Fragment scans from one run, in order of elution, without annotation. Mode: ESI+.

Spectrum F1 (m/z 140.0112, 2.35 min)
125.0033 = 13%, 124.9647 = 13%,
118.0110 = 13%, 117.0175 = 14%,
111.0092 = 13%, 109.0119 = 5%,
104.9588 = 14%, 99.0021 = 25%,
97.0087 = 100%, 90.9761 = 6%,
88.9966 = 9%, 88.0000 = 10%,
80.9867 = 11%, 78.9969 = 18%

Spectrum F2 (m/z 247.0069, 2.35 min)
189.9133 = 15%, 187.0016 = 100%,
186.9276 = 91%, 171.9046 = 43%,
168.9924 = 57%, 168.9177 = 47%,
159.0062 = 80%, 153.8927 = 20%,
143.9831 = 35%, 143.0126 = 71%,
140.9957 = 21%, 125.0022 = 33%,
108.9145 = 19%, 90.9029 = 27%

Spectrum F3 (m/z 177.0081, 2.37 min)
146.0079 = 7%, 126.0087 = 11%,
125.0107 = 11%, 118.0005 = 8%,
117.0030 = 12%, 116.0058 = 34%,
108.9949 = 10%, 104.0135 = 60%,
97.0040 = 7%, 96.0062 = 23%,
95.0085 = 100%, 87.9978 = 10%,
86.9977 = 14%, 86.0032 = 26%

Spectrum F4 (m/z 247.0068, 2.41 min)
189.9157 = 19%, 187.0021 = 69%,
186.9293 = 69%, 171.9063 = 46%,
168.9912 = 35%, 168.9185 = 41%,
159.0064 = 100%, 153.8949 = 35%,
143.9827 = 35%, 143.0111 = 38%,
140.9957 = 16%, 125.0018 = 16%,
99.0034 = 11%, 90.9029 = 12%

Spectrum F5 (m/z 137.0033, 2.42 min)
125.0107 = 13%, 124.9906 = 5%,
118.9937 = 5%, 118.9458 = 5%,
116.0064 = 34%, 104.0138 = 74%,
97.0040 = 11%, 95.9986 = 100%,
95.0088 = 89%, 87.9938 = 8%,
86.9926 = 74%, 86.0052 = 27%,
77.9888 = 27%, 76.9997 = 8%

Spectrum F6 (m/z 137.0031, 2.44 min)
118.9535 = 5%, 107.9885 = 5%,
107.0005 = 5%, 104.0143 = 62%,
97.0015 = 6%, 95.9991 = 60%,
95.0087 = 100%, 87.9794 = 5%,
87.9310 = 5%, 86.9932 = 79%,
86.0043 = 34%, 78.9893 = 5%,
77.9887 = 34%, 76.9970 = 10%

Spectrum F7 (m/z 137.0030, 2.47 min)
125.0090 = 9%, 120.9661 = 6%,
116.9938 = 8%, 116.0054 = 18%,
108.0089 = 7%, 104.0126 = 18%,
97.0034 = 5%, 95.9991 = 88%,
95.0089 = 100%, 94.9809 = 6%,
86.9936 = 72%, 86.0038 = 50%,
77.9891 = 34%, 76.9960 = 11%

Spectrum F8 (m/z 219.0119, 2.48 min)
219.0120 = 7%, 200.9979 = 6%,
159.0729 = 4%, 159.0067 = 100%,
158.9529 = 19%, 143.9837 = 46%,
140.9974 = 7%, 133.0954 = 4%,
125.9697 = 12%, 122.9865 = 7%,
115.0562 = 4%, 114.0432 = 4%,
98.0141 = 4%, 79.0177 = 5%

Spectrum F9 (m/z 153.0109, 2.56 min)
150.9609 = 10%, 141.9884 = 13%,
141.0168 = 47%, 140.9788 = 55%,
127.0008 = 16%, 123.0079 = 31%,
122.9678 = 10%, 108.9893 = 16%,
104.9972 = 15%, 101.0135 = 37%,
97.0085 = 100%, 94.0122 = 14%,
79.0203 = 13%, 78.9963 = 47%

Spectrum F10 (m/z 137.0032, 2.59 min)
125.0120 = 4%, 116.0073 = 16%,
105.0086 = 5%, 104.0145 = 51%,
99.0055 = 5%, 97.9992 = 4%,
95.9980 = 43%, 95.0087 = 68%,
94.0412 = 5%, 87.9906 = 4%,
86.9923 = 100%, 86.0033 = 21%,
77.9866 = 10%, 76.9990 = 8%

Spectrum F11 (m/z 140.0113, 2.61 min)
124.9650 = 18%, 122.9488 = 17%,
121.0003 = 14%, 117.0158 = 26%,
109.0125 = 19%, 108.9921 = 18%,
101.9953 = 57%, 99.0022 = 38%,
97.0075 = 100%, 93.0121 = 19%,
92.9851 = 15%, 88.9895 = 26%,
80.9900 = 36%, 78.9961 = 43%

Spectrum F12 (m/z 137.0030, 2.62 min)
125.0143 = 7%, 118.9902 = 5%,
116.0063 = 19%, 108.0100 = 6%,
105.0028 = 5%, 104.0141 = 49%,
97.0016 = 7%, 95.9985 = 100%,
95.0094 = 92%, 87.9986 = 9%,
86.9928 = 91%, 86.0028 = 35%,
84.9121 = 4%, 77.9865 = 30%

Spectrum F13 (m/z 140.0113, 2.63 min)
125.9752 = 16%, 125.0007 = 29%,
124.9692 = 55%, 122.9684 = 13%,
119.0137 = 13%, 118.0158 = 12%,
117.0117 = 37%, 111.9937 = 15%,
109.9773 = 13%, 108.9956 = 26%,
99.0045 = 100%, 98.9743 = 14%,
97.0078 = 61%, 78.9954 = 17%

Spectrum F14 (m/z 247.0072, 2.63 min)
187.0024 = 64%, 186.9289 = 77%,
171.9061 = 67%, 168.9919 = 30%,
168.9167 = 40%, 159.0072 = 100%,
153.8932 = 19%, 143.9828 = 36%,
143.0126 = 53%, 140.9965 = 17%,
135.0802 = 21%, 125.9733 = 10%,
125.0001 = 14%, 90.8994 = 10%

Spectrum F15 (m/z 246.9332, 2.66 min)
204.9394 = 13%, 189.9169 = 15%,
187.0024 = 46%, 186.9284 = 63%,
171.9045 = 65%, 168.9912 = 20%,
168.9177 = 35%, 159.0071 = 100%,
153.8944 = 32%, 143.9855 = 25%,
143.0121 = 37%, 140.9973 = 16%,
125.0009 = 9%, 90.9038 = 13%

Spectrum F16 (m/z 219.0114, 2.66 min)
219.0079 = 16%, 201.0082 = 14%,
159.0076 = 100%, 158.9537 = 13%,
157.0107 = 5%, 152.9652 = 4%,
143.9814 = 16%, 140.9950 = 24%,
131.0877 = 6%, 125.9752 = 8%,
120.9949 = 4%, 91.0425 = 6%,
79.0268 = 7%, 78.9955 = 4%

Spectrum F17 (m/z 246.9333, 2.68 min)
189.9148 = 15%, 187.0021 = 36%,
186.9280 = 66%, 171.9049 = 53%,
168.9902 = 10%, 168.9173 = 33%,
159.0073 = 100%, 153.8937 = 39%,
143.9832 = 26%, 143.0126 = 41%,
140.9968 = 16%, 125.9711 = 12%,
125.0011 = 26%, 90.9032 = 23%

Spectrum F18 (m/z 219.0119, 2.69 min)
161.0074 = 4%, 159.0066 = 100%,
158.9562 = 6%, 143.9846 = 49%,
143.9302 = 8%, 140.9971 = 10%,
137.9348 = 4%, 134.9547 = 5%,
122.9872 = 4%, 107.9654 = 7%,
99.0033 = 11%, 97.0096 = 7%,
94.9956 = 4%, 80.0976 = 6%

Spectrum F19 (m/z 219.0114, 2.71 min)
219.0128 = 8%, 163.9311 = 3%,
159.0062 = 100%, 158.9521 = 7%,
155.9705 = 2%, 152.9693 = 3%,
145.9647 = 4%, 143.9849 = 25%,
143.9307 = 4%, 140.9954 = 18%,
111.0052 = 3%, 99.0029 = 5%,
80.9858 = 4%, 79.0583 = 4%

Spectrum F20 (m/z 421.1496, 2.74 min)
421.1484 = 100%, 403.1407 = 1%,
379.1328 = 3%, 362.1287 = 5%,
361.1281 = 33%, 318.1505 = 1%,
317.1393 = 6%, 317.1115 = 2%,
302.1088 = 2%, 301.1057 = 14%,
258.1142 = 1%, 257.1139 = 6%,
187.1092 = 1%, 81.0722 = 1%

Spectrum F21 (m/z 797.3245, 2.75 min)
340.1463 = 17%, 339.1460 = 100%,
297.1333 = 6%, 280.1297 = 12%,
279.1234 = 86%, 262.1190 = 6%,
261.1138 = 68%, 243.1020 = 9%,
233.1194 = 21%, 215.1069 = 32%,
199.1236 = 7%, 189.1282 = 26%,
187.1107 = 12%, 159.1187 = 7%

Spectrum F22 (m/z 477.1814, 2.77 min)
340.1510 = 11%, 339.1459 = 66%,
279.1242 = 100%, 261.1136 = 66%,
243.1045 = 10%, 233.1172 = 20%,
215.1064 = 31%, 199.1152 = 11%,
197.0986 = 9%, 189.1286 = 36%,
187.1107 = 24%, 171.1158 = 14%,
159.1173 = 31%, 143.0894 = 9%

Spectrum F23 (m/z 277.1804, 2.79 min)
275.1177 = 85%, 234.9920 = 69%,
217.0474 = 84%, 199.1130 = 52%,
178.0814 = 64%, 157.0699 = 86%,
157.0402 = 63%, 156.0235 = 63%,
155.0135 = 53%, 152.9966 = 67%,
141.0690 = 100%, 135.9783 = 54%,
135.1158 = 65%, 107.0846 = 79%

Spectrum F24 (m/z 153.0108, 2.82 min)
150.9633 = 10%, 141.9873 = 26%,
141.0209 = 20%, 132.0149 = 13%,
118.0176 = 23%, 116.9913 = 12%,
110.0027 = 11%, 108.9894 = 10%,
108.9425 = 10%, 106.9937 = 11%,
101.0131 = 18%, 97.0081 = 100%,
78.9973 = 69%, 72.0471 = 10%

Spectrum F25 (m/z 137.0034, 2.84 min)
125.0112 = 6%, 116.0060 = 18%,
108.0104 = 10%, 104.0131 = 51%,
102.9536 = 8%, 99.0071 = 5%,
95.9985 = 87%, 95.0088 = 94%,
87.9973 = 11%, 86.9930 = 100%,
86.0022 = 43%, 82.9200 = 6%,
77.9874 = 21%, 76.9960 = 7%

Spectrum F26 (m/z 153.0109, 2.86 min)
141.9861 = 21%, 141.0143 = 28%,
140.9796 = 30%, 137.9264 = 17%,
132.0114 = 16%, 123.9757 = 25%,
118.0166 = 54%, 110.0167 = 53%,
109.0085 = 29%, 104.9952 = 46%,
97.0080 = 100%, 88.9560 = 18%,
78.9954 = 49%, 74.9251 = 18%

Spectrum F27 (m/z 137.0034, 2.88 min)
125.0111 = 7%, 116.0062 = 27%,
108.0108 = 6%, 104.0137 = 51%,
97.0012 = 7%, 95.9979 = 85%,
95.0084 = 100%, 87.9976 = 13%,
87.9273 = 5%, 86.9928 = 86%,
86.0012 = 15%, 78.9790 = 4%,
77.9891 = 9%, 76.9978 = 10%

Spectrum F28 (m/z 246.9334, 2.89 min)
189.9156 = 22%, 187.0032 = 69%,
186.9276 = 80%, 171.9044 = 61%,
168.9923 = 36%, 168.9184 = 38%,
159.0061 = 100%, 153.8948 = 50%,
143.9833 = 54%, 143.0117 = 44%,
140.9953 = 23%, 125.0013 = 21%,
108.9139 = 22%, 90.9010 = 33%

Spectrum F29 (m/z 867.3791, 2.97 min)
447.1899 = 3%, 446.1888 = 18%,
445.1854 = 100%, 288.1299 = 2%,
287.1264 = 14%, 269.1160 = 9%,
181.0475 = 8%

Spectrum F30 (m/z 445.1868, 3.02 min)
445.1846 = 100%, 385.1870 = 9%,
367.1793 = 6%, 303.1569 = 2%,
288.1326 = 2%, 287.1256 = 32%,
273.0984 = 3%, 269.1162 = 25%,
201.1263 = 3%, 181.0471 = 11%,
168.0934 = 2%, 159.1189 = 3%,
157.0982 = 4%, 107.0759 = 3%

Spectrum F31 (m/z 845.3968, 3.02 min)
423.2047 = 100%, 406.1965 = 35%,
265.1419 = 65%, 247.1328 = 68%,
229.1238 = 81%, 201.1258 = 69%,
183.1180 = 56%, 159.0731 = 35%,
157.1022 = 49%, 143.0839 = 56%,
135.0815 = 71%, 119.0868 = 57%,
107.0816 = 39%, 99.0458 = 80%

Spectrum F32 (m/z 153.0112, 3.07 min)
150.9651 = 15%, 141.0173 = 61%,
140.9806 = 16%, 132.0154 = 14%,
122.9427 = 14%, 110.0176 = 22%,
106.9752 = 16%, 104.9966 = 37%,
101.0147 = 20%, 97.0081 = 100%,
96.9895 = 15%, 90.9458 = 14%,
79.0200 = 19%, 78.9957 = 24%

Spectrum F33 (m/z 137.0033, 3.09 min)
125.0087 = 6%, 116.0031 = 13%,
108.0104 = 5%, 107.0007 = 7%,
104.0135 = 49%, 99.0043 = 6%,
97.9931 = 9%, 97.0056 = 10%,
95.9978 = 100%, 95.0092 = 89%,
86.9928 = 75%, 86.0028 = 33%,
77.9889 = 22%, 76.9968 = 5%

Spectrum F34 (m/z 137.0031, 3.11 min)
125.0100 = 6%, 118.0012 = 5%,
116.0057 = 15%, 108.0092 = 8%,
107.0016 = 5%, 104.0145 = 27%,
95.9992 = 61%, 95.0094 = 100%,
87.9984 = 4%, 87.9321 = 4%,
86.9940 = 51%, 86.0023 = 19%,
77.9885 = 10%, 76.9988 = 6%

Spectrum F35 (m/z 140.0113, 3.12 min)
134.9555 = 17%, 119.0199 = 25%,
118.0139 = 21%, 109.0507 = 17%,
108.9901 = 20%, 99.0029 = 100%,
97.0065 = 74%, 90.9878 = 31%,
88.9561 = 27%, 86.0072 = 30%,
81.9813 = 22%, 81.0085 = 20%,
80.9911 = 28%, 78.9944 = 41%

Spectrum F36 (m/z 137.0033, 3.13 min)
125.0110 = 10%, 116.9965 = 5%,
116.0057 = 29%, 105.0065 = 9%,
104.0141 = 74%, 95.9988 = 98%,
95.0083 = 100%, 88.0001 = 13%,
86.9932 = 82%, 86.0034 = 41%,
82.0209 = 7%, 78.9916 = 10%,
77.9869 = 37%, 73.9800 = 6%

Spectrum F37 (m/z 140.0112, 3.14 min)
134.9614 = 15%, 127.9723 = 12%,
125.9678 = 9%, 124.9937 = 7%,
124.9652 = 27%, 122.9559 = 21%,
119.0145 = 12%, 110.0091 = 24%,
107.0062 = 14%, 99.0048 = 77%,
97.0080 = 100%, 92.0346 = 18%,
88.9991 = 20%, 78.9964 = 15%

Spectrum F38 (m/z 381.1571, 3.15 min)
304.2227 = 20%, 303.1190 = 23%,
261.1132 = 19%, 243.0972 = 46%,
233.1191 = 100%, 215.1069 = 46%,
172.0904 = 22%, 171.1192 = 46%,
144.1001 = 26%, 133.0988 = 34%,
131.0860 = 14%, 121.0669 = 15%,
79.0544 = 16%, 79.0229 = 15%

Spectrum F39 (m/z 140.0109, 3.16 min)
125.9780 = 15%, 124.9634 = 30%,
122.9486 = 14%, 119.1204 = 18%,
117.0114 = 16%, 113.9892 = 16%,
107.9787 = 26%, 99.0029 = 100%,
97.0076 = 94%, 90.9879 = 29%,
88.9938 = 25%, 80.9930 = 24%,
80.9811 = 17%, 78.9956 = 94%

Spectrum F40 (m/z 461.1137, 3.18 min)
366.0897 = 17%, 365.0891 = 100%,
305.0849 = 21%, 271.0428 = 9%,
255.0469 = 11%, 241.0688 = 39%,
240.0562 = 8%, 239.0517 = 75%,
181.1009 = 17%, 168.9616 = 18%,
152.9674 = 34%, 150.9523 = 9%,
134.9549 = 19%, 133.1000 = 12%

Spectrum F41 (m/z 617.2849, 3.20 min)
541.2536 = 12%, 539.2726 = 22%,
521.2623 = 18%, 503.2491 = 10%,
385.1328 = 11%, 367.1301 = 15%,
365.1640 = 10%, 325.1341 = 19%,
309.1353 = 13%, 308.1262 = 12%,
307.1238 = 100%, 291.1288 = 12%,
289.1124 = 46%, 193.0411 = 10%

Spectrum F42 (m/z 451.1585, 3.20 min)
451.1573 = 7%, 374.1501 = 9%,
373.1434 = 100%, 355.1343 = 18%,
313.1405 = 8%, 295.1265 = 7%,
277.1212 = 8%, 277.0765 = 6%,
240.0429 = 30%, 222.0312 = 6%,
159.1170 = 14%, 159.0064 = 70%,
157.1069 = 7%, 140.9969 = 8%

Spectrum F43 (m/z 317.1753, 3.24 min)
317.1760 = 100%, 256.1402 = 20%,
198.9978 = 18%, 180.9832 = 28%,
178.9629 = 27%, 162.9725 = 23%,
153.0241 = 16%, 143.0894 = 17%,
141.0715 = 20%, 137.0182 = 19%,
117.0699 = 23%, 105.0690 = 43%,
102.9697 = 21%, 84.9587 = 85%

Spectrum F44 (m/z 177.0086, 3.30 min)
126.0089 = 7%, 125.0103 = 9%,
118.0011 = 8%, 117.0050 = 9%,
116.0055 = 18%, 108.9948 = 8%,
105.0123 = 11%, 104.0146 = 44%,
97.0040 = 9%, 96.0057 = 29%,
95.0087 = 100%, 86.9949 = 17%,
86.0039 = 23%, 76.9985 = 10%

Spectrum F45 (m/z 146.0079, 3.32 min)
136.9361 = 38%, 136.9161 = 59%,
134.9275 = 24%, 124.9377 = 25%,
104.0157 = 38%, 95.9972 = 30%,
95.0074 = 100%, 91.9513 = 43%,
90.9489 = 98%, 86.9905 = 41%,
86.0008 = 40%, 72.9364 = 26%,
71.9286 = 26%, 70.9578 = 43%

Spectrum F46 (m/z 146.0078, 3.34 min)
136.9163 = 29%, 135.9291 = 27%,
126.9744 = 14%, 125.9852 = 28%,
116.9097 = 17%, 104.0146 = 81%,
97.0012 = 31%, 95.9984 = 100%,
95.0078 = 62%, 86.9890 = 58%,
86.0017 = 25%, 77.9809 = 42%,
72.9329 = 28%, 70.9573 = 17%

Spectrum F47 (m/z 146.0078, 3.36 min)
134.9184 = 27%, 116.9789 = 13%,
116.0065 = 34%, 104.0128 = 75%,
102.9451 = 13%, 97.9971 = 14%,
95.9980 = 48%, 95.0088 = 100%,
90.9492 = 15%, 86.9949 = 38%,
86.0013 = 36%, 77.9863 = 16%,
76.9970 = 24%, 70.9571 = 17%

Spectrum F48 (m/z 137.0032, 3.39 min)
125.0122 = 13%, 118.9433 = 5%,
116.0068 = 13%, 106.9993 = 4%,
104.0123 = 27%, 97.0038 = 5%,
95.9974 = 100%, 95.0090 = 96%,
87.9989 = 11%, 86.9926 = 93%,
86.0049 = 18%, 82.8924 = 4%,
77.9855 = 7%, 76.9992 = 18%

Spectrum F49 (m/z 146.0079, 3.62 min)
136.9162 = 54%, 134.9190 = 65%,
125.9623 = 76%, 116.9955 = 41%,
116.9755 = 63%, 104.0105 = 60%,
97.9956 = 59%, 95.9971 = 25%,
95.0079 = 100%, 90.9483 = 28%,
86.0019 = 30%, 77.9916 = 26%,
76.9975 = 34%, 70.9564 = 46%

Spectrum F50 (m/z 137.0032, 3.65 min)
125.0104 = 9%, 116.9957 = 4%,
116.0045 = 30%, 104.0131 = 39%,
97.0011 = 5%, 95.9980 = 92%,
95.0082 = 100%, 87.9974 = 5%,
87.9287 = 5%, 86.9931 = 88%,
86.9430 = 7%, 86.0031 = 16%,
85.9897 = 6%, 77.9870 = 8%

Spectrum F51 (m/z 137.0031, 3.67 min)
125.0110 = 12%, 118.9473 = 6%,
116.0056 = 21%, 108.0118 = 12%,
104.0139 = 66%, 97.0039 = 18%,
95.9992 = 64%, 95.0091 = 100%,
87.9962 = 10%, 86.9935 = 90%,
86.0627 = 7%, 86.0006 = 7%,
77.9868 = 10%, 76.9958 = 6%

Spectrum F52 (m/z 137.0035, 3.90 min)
125.0081 = 7%, 105.0170 = 7%,
104.0149 = 55%, 99.0046 = 16%,
96.9990 = 11%, 95.9981 = 100%,
95.0092 = 72%, 94.9279 = 6%,
86.9936 = 78%, 86.0032 = 27%,
80.0086 = 9%, 79.0202 = 6%,
77.9873 = 25%, 72.9435 = 6%

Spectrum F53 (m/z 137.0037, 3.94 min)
120.9806 = 6%, 118.9906 = 6%,
116.0055 = 11%, 104.0159 = 69%,
99.0044 = 5%, 97.0032 = 17%,
95.9992 = 74%, 95.0080 = 100%,
86.9929 = 74%, 85.9993 = 17%,
78.9945 = 14%, 78.0378 = 8%,
77.9866 = 30%, 75.0096 = 8%

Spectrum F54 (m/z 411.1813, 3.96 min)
411.1770 = 100%, 311.1250 = 27%,
269.1167 = 6%, 251.1070 = 19%,
230.1276 = 4%, 229.1218 = 34%,
214.0979 = 7%, 201.1304 = 9%,
200.0833 = 5%, 196.0806 = 4%,
187.0740 = 4%, 159.0789 = 13%,
158.0714 = 4%, 145.0598 = 4%

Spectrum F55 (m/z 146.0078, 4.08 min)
130.9648 = 13%, 124.9358 = 12%,
123.9655 = 17%, 118.0674 = 14%,
108.9484 = 12%, 104.0076 = 17%,
102.9526 = 17%, 95.9983 = 68%,
95.0103 = 100%, 94.9333 = 13%,
87.9992 = 14%, 86.9906 = 33%,
86.0021 = 18%, 85.9848 = 16%

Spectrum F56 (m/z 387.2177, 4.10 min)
349.1961 = 5%, 328.1992 = 10%,
327.1956 = 100%, 307.2233 = 6%,
297.2817 = 5%, 287.1407 = 4%,
228.1110 = 4%, 225.0380 = 12%,
220.0071 = 4%, 188.9684 = 7%,
171.0109 = 5%, 152.9499 = 6%,
135.0830 = 4%, 75.0269 = 5%

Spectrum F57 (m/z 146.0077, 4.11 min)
134.9190 = 20%, 130.0773 = 36%,
123.9599 = 28%, 118.9173 = 21%,
108.0107 = 41%, 104.0138 = 66%,
98.9631 = 60%, 95.9959 = 100%,
95.0088 = 98%, 90.9439 = 33%,
86.9884 = 52%, 77.9852 = 54%,
73.9327 = 47%, 72.9377 = 31%

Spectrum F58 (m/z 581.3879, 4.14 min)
581.3890 = 100%, 564.3785 = 18%,
563.3755 = 59%, 554.3981 = 29%,
553.3916 = 93%, 545.3668 = 28%,
535.3798 = 47%, 517.3685 = 21%,
292.1985 = 20%, 291.1964 = 65%,
273.1836 = 39%, 189.1269 = 29%,
161.0969 = 20%, 157.1030 = 20%

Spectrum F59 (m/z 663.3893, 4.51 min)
663.3907 = 48%, 605.3770 = 8%,
604.3725 = 33%, 603.3672 = 100%,
373.2031 = 2%, 314.1815 = 3%,
313.1780 = 21%

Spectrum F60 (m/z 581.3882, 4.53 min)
291.1953 = 98%, 274.1928 = 13%,
273.1852 = 100%, 245.1896 = 40%,
171.1153 = 23%, 163.1134 = 35%,
157.1033 = 15%, 147.0812 = 18%,
145.1023 = 28%, 135.0815 = 16%,
133.1003 = 25%, 133.0655 = 16%,
119.0850 = 22%, 105.0682 = 18%

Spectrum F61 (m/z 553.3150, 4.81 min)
476.3020 = 8%, 475.2987 = 35%,
420.2385 = 8%, 419.2376 = 64%,
364.1814 = 16%, 363.1733 = 100%,
363.1071 = 5%, 355.0714 = 6%,
308.1131 = 9%, 307.1108 = 54%,
299.0632 = 5%, 252.0494 = 5%,
251.0480 = 88%, 79.0208 = 8%

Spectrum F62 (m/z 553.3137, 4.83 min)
476.3080 = 10%, 475.2982 = 42%,
420.2394 = 6%, 419.2365 = 58%,
364.1765 = 13%, 363.1726 = 100%,
355.0749 = 5%, 308.1204 = 7%,
307.1106 = 63%, 299.0585 = 5%,
252.0452 = 5%, 251.0478 = 72%,
225.0500 = 6%, 175.8864 = 5%

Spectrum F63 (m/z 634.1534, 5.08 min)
634.1530 = 100%, 618.4138 = 3%,
618.3282 = 2%, 414.2950 = 2%,
368.3035 = 2%, 351.2971 = 2%,
302.9090 = 2%, 302.0887 = 2%,
259.3176 = 2%, 228.0442 = 3%,
228.0240 = 2%, 170.9725 = 2%,
91.0571 = 2%, 73.0463 = 2%

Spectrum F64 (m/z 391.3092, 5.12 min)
391.3082 = 100%, 361.3039 = 1%,
298.8085 = 1%, 209.0569 = 1%,
141.0091 = 1%, 135.0818 = 1%,
119.0517 = 1%, 117.0734 = 4%,
99.0082 = 1%, 97.0455 = 1%,
95.0148 = 2%, 91.0553 = 1%,
79.0200 = 11%, 75.0252 = 2%

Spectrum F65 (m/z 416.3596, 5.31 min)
339.3459 = 12%, 338.3401 = 92%,
321.3176 = 17%, 303.3029 = 11%,
296.2913 = 9%, 254.2448 = 10%,
219.1877 = 10%, 198.2048 = 8%,
128.1066 = 8%, 123.1161 = 8%,
113.1498 = 9%, 83.0842 = 8%,
80.9492 = 11%, 79.0201 = 100%

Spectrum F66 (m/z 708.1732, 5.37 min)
708.1727 = 100%, 621.4384 = 1%,
434.0942 = 1%, 365.1606 = 1%,
362.0269 = 3%, 361.0336 = 1%,
358.0757 = 1%, 274.9759 = 1%,
266.0273 = 1%, 236.1502 = 2%,
225.0439 = 2%, 140.0640 = 1%,
91.0553 = 1%, 83.0723 = 1%

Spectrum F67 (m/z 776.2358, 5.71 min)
445.1241 = 20%, 429.0856 = 26%,
371.0992 = 40%, 359.0302 = 60%,
355.0698 = 69%, 300.0639 = 17%,
299.0612 = 100%, 297.0824 = 14%,
285.0121 = 39%, 225.0438 = 56%,
223.0661 = 28%, 167.0558 = 26%,
91.0574 = 20%, 73.0468 = 14%

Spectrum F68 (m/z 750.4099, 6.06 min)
712.3835 = 3%, 711.3829 = 30%,
710.3868 = 40%, 709.3832 = 100%,
695.3521 = 6%, 694.3530 = 4%,
693.3511 = 14%, 653.3203 = 3%,
631.4333 = 2%, 487.1870 = 3%,
387.2096 = 3%, 333.0715 = 2%,
331.1523 = 4%

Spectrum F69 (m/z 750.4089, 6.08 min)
712.3862 = 3%, 711.3835 = 30%,
710.3866 = 35%, 709.3837 = 100%,
695.3552 = 5%, 694.3588 = 6%,
693.3518 = 13%, 653.3207 = 3%,
387.2116 = 2%, 333.0689 = 3%,
331.1506 = 3%

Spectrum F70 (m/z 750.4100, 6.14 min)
712.3886 = 5%, 711.3840 = 32%,
710.3873 = 38%, 709.3840 = 100%,
695.3539 = 3%, 694.3592 = 3%,
693.3505 = 13%, 653.3257 = 3%,
489.1699 = 2%, 487.1876 = 2%,
333.0676 = 2%, 331.1442 = 2%,
147.1169 = 2%

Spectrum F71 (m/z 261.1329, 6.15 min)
261.1326 = 100%, 238.0006 = 7%,
230.8814 = 5%, 210.8838 = 7%,
204.0037 = 5%, 194.0130 = 7%,
189.0081 = 9%, 176.0046 = 9%,
174.9518 = 6%, 154.9483 = 12%,
152.9841 = 6%, 142.9523 = 4%,
133.0643 = 4%, 105.0723 = 5%

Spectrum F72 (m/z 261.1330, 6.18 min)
261.1307 = 100%, 245.1617 = 6%,
219.1260 = 5%, 204.1481 = 3%,
194.0194 = 6%, 184.8903 = 4%,
176.0031 = 5%, 170.9948 = 12%,
170.9666 = 3%, 154.9456 = 6%,
150.9283 = 8%, 136.9263 = 5%,
122.9452 = 3%, 105.0439 = 3%

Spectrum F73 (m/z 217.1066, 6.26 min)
217.1037 = 100%, 205.8140 = 16%,
201.1164 = 7%, 175.0950 = 6%,
171.9466 = 10%, 154.9670 = 12%,
148.0811 = 5%, 143.0056 = 11%,
135.9324 = 6%, 133.9312 = 12%,
130.9262 = 9%, 119.9677 = 12%,
116.9732 = 7%, 80.9476 = 28%

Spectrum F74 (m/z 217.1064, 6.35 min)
217.1042 = 100%, 202.1339 = 10%,
158.9628 = 8%, 145.9501 = 5%,
144.1584 = 10%, 138.9128 = 7%,
131.0871 = 6%, 91.0652 = 12%,
82.9432 = 8%, 80.9459 = 9%

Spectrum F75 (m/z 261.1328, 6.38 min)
261.1303 = 100%, 220.8782 = 4%,
219.1399 = 4%, 203.0507 = 4%,
189.0016 = 12%, 177.1067 = 5%,
174.9474 = 4%, 170.9953 = 22%,
148.0780 = 5%, 147.0802 = 6%,
137.0979 = 4%, 119.0904 = 6%,
95.0518 = 4%, 79.0197 = 14%

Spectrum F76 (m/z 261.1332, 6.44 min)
261.1302 = 100%, 204.0976 = 9%,
197.1980 = 8%, 194.0038 = 9%,
190.1103 = 7%, 181.9950 = 8%,
180.9900 = 10%, 170.9957 = 38%,
162.9778 = 9%, 161.0938 = 11%,
127.0549 = 7%, 121.0597 = 7%,
92.9479 = 10%, 81.0151 = 7%

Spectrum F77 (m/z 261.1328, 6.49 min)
261.1317 = 100%, 220.0074 = 3%,
194.0144 = 5%, 192.8768 = 4%,
182.9394 = 5%, 178.9793 = 3%,
172.9333 = 4%, 170.9951 = 15%,
166.9756 = 7%, 161.0878 = 4%,
154.9488 = 8%, 132.9963 = 4%,
131.0471 = 3%, 79.0242 = 11%

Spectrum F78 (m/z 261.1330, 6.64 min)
261.1325 = 100%, 228.8927 = 5%,
196.0078 = 7%, 189.0827 = 4%,
180.9934 = 5%, 179.1069 = 5%,
175.9979 = 4%, 170.9950 = 12%,
146.0741 = 8%, 139.9217 = 4%,
133.0661 = 6%, 128.0617 = 6%,
127.0505 = 3%, 92.9469 = 5%

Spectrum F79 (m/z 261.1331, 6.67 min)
261.1307 = 100%, 220.1224 = 5%,
194.0134 = 14%, 189.0898 = 5%,
187.1265 = 5%, 180.9873 = 14%,
179.1030 = 5%, 178.1256 = 5%,
176.0007 = 5%, 170.9951 = 14%,
161.0937 = 5%, 160.9465 = 5%,
147.0708 = 7%, 122.0610 = 5%

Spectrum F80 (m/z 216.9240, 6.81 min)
180.0076 = 31%, 152.9507 = 50%,
120.9793 = 34%, 118.9661 = 18%,
90.9592 = 37%, 80.9483 = 100%

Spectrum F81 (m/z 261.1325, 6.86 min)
261.1315 = 100%, 194.0077 = 12%,
192.9418 = 5%, 189.0033 = 7%,
172.0778 = 5%, 172.0057 = 4%,
170.9977 = 6%, 170.9683 = 5%,
164.9391 = 6%, 156.9665 = 5%,
141.9780 = 5%, 135.1098 = 5%,
132.0548 = 4%, 116.9714 = 5%

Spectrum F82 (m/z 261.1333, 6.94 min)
261.1305 = 100%, 243.8876 = 6%,
228.8854 = 7%, 217.1639 = 7%,
199.0681 = 5%, 194.0116 = 21%,
181.9870 = 5%, 179.1076 = 8%,
176.0037 = 10%, 170.9966 = 15%,
145.0638 = 7%, 144.0523 = 6%,
124.9651 = 7%, 90.9780 = 6%

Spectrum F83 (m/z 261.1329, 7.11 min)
261.1324 = 100%, 194.0074 = 6%,
180.9849 = 5%, 170.9965 = 11%,
156.9614 = 8%, 156.0478 = 6%,
124.0510 = 6%, 116.9753 = 5%,
115.9625 = 6%, 108.9683 = 5%,
107.0502 = 6%, 96.0426 = 5%,
90.9754 = 6%, 79.0200 = 5%

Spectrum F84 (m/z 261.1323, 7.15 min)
261.1332 = 100%, 232.1286 = 5%,
156.9601 = 5%, 152.9524 = 10%,
149.0630 = 4%, 147.0787 = 8%,
119.0872 = 7%, 115.9636 = 12%,
105.0656 = 6%, 102.9547 = 7%,
102.9222 = 7%, 92.9485 = 5%,
91.0561 = 6%, 74.9332 = 6%

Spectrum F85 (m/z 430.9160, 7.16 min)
333.1315 = 8%, 295.0894 = 10%,
275.1346 = 8%, 267.0159 = 8%,
227.9488 = 8%, 226.9509 = 100%,
212.9754 = 7%, 173.9629 = 8%,
159.0070 = 7%, 158.9669 = 84%,
148.0766 = 7%, 130.1583 = 11%,
107.9633 = 7%, 90.9771 = 98%

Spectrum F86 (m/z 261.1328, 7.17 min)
261.1315 = 100%, 237.9925 = 3%,
215.8895 = 3%, 201.1139 = 3%,
190.9833 = 3%, 190.1192 = 3%,
174.0669 = 4%, 170.9946 = 11%,
154.9509 = 6%, 151.0714 = 5%,
143.0848 = 3%, 135.9762 = 4%,
120.9643 = 3%, 115.0588 = 8%

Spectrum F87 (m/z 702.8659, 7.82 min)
691.7596 = 7%, 688.8134 = 7%,
679.4044 = 7%, 596.8488 = 7%,
523.5056 = 8%, 514.7990 = 8%,
430.9150 = 13%, 430.8773 = 7%,
362.9192 = 18%, 233.1259 = 8%,
226.9517 = 100%, 158.9659 = 96%,
158.9360 = 11%, 90.9771 = 63%

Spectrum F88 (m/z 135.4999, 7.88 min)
120.9409 = 17%, 115.9974 = 23%,
108.9564 = 31%, 105.9163 = 19%,
104.0154 = 55%, 99.0050 = 25%,
95.9969 = 54%, 95.0081 = 77%,
90.9452 = 63%, 87.9050 = 20%,
86.9919 = 74%, 86.0047 = 20%,
77.9874 = 30%, 72.9368 = 100%

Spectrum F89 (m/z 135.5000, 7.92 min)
108.9579 = 41%, 104.0145 = 63%,
100.9430 = 36%, 95.9981 = 82%,
95.0085 = 100%, 90.9449 = 54%,
90.1094 = 15%, 88.0022 = 14%,
87.9072 = 29%, 86.9941 = 68%,
86.0028 = 38%, 77.9871 = 20%,
77.0126 = 15%, 72.9356 = 74%

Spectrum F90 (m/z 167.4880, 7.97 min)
152.9670 = 53%, 152.9308 = 29%,
150.9514 = 24%, 134.9567 = 100%,
134.9208 = 44%, 123.9930 = 29%,
116.9083 = 23%, 109.0071 = 24%,
108.0167 = 29%, 101.9976 = 39%,
100.0008 = 44%, 90.9466 = 18%,
79.0203 = 23%, 72.9364 = 17%

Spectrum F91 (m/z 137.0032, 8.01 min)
125.0109 = 10%, 118.9469 = 4%,
116.0046 = 18%, 108.0083 = 5%,
104.0138 = 47%, 97.0031 = 5%,
95.9986 = 70%, 95.0094 = 100%,
87.9974 = 6%, 86.9925 = 59%,
86.0029 = 34%, 80.0139 = 4%,
77.9877 = 33%, 76.9985 = 4%

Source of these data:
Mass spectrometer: Maxis II HD Bruker q-TOF
This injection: run type: standard
Project: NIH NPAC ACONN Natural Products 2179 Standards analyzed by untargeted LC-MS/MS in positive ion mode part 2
